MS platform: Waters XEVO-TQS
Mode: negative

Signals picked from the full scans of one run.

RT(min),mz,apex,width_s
9.11,699.167,2.3e7,16
9.11,169.543,2.3e7,65
9.11,699.359,2.2e7,18
9.11,699.103,2.0e7,16
9.11,699.039,2.0e7,14
9.11,699.679,1.8e7,14
9.11,699.615,1.8e7,14
9.11,162.883,1.8e7,77
9.14,491.291,1.2e8,43
9.14,491.099,1.2e8,43
9.14,491.035,1.2e8,43
9.14,491.355,1.2e8,45
9.14,490.970,1.1e8,43
9.14,493.467,2.6e7,41
9.14,493.275,2.5e7,45
9.14,493.339,2.4e7,43
9.14,699.551,2.1e7,16
9.14,493.531,1.9e7,51
9.14,490.714,1.9e7,43
9.18,491.163,1.2e8,43
9.18,491.419,1.2e8,45
9.18,491.483,1.1e8,43
9.18,490.907,1.0e8,43
9.18,491.547,1.0e8,43
9.18,491.611,9.1e7,43
9.18,491.675,7.7e7,45
9.18,490.842,7.4e7,43
9.18,491.739,6.3e7,43
9.18,492.251,6.1e7,41
9.18,492.123,5.8e7,41
9.18,492.443,5.8e7,39
9.18,492.315,5.7e7,41
9.18,492.059,5.7e7,41
9.18,491.931,5.5e7,41
9.18,492.187,5.4e7,41
9.18,491.995,5.4e7,43
9.18,492.379,5.3e7,41
9.18,492.507,5.1e7,39
9.18,491.867,5.0e7,39
9.18,491.803,5.0e7,45
9.18,492.571,4.6e7,41
9.18,492.635,4.4e7,39
9.18,492.699,3.5e7,39
9.18,492.763,3.2e7,37
9.18,493.019,2.5e7,43
9.18,493.083,2.5e7,41
9.18,492.891,2.5e7,41
9.18,492.827,2.4e7,43
9.18,492.955,2.3e7,41
9.18,493.211,2.3e7,45
9.18,493.147,2.3e7,43
9.18,493.403,2.2e7,43
9.18,493.595,2.0e7,37
9.18,691.229,1.9e7,39
9.21,399.031,2.0e7,10
9.21,310.544,1.9e7,57
9.21,398.711,1.9e7,10
9.24,316.755,1.9e7,33
9.28,156.031,2.3e7,137
9.28,155.775,2.2e7,143
9.28,155.711,2.2e7,141
9.28,155.903,2.1e7,141
9.28,155.583,2.1e7,143
9.31,155.647,2.5e7,151
9.31,155.967,2.3e7,143
9.31,134.770,2.3e7,12
9.35,174.794,4.1e7,6
9.35,175.050,4.0e7,6
9.35,174.922,3.9e7,8
9.35,174.986,3.8e7,6
9.35,174.858,3.8e7,6
9.35,174.730,3.6e7,8
9.35,174.666,3.5e7,6
9.35,175.114,3.4e7,6
9.35,175.178,3.2e7,6
9.35,174.538,3.2e7,6
9.35,174.602,3.0e7,8
9.35,174.474,2.8e7,6
9.35,175.242,2.4e7,6
9.45,169.351,2.0e7,10
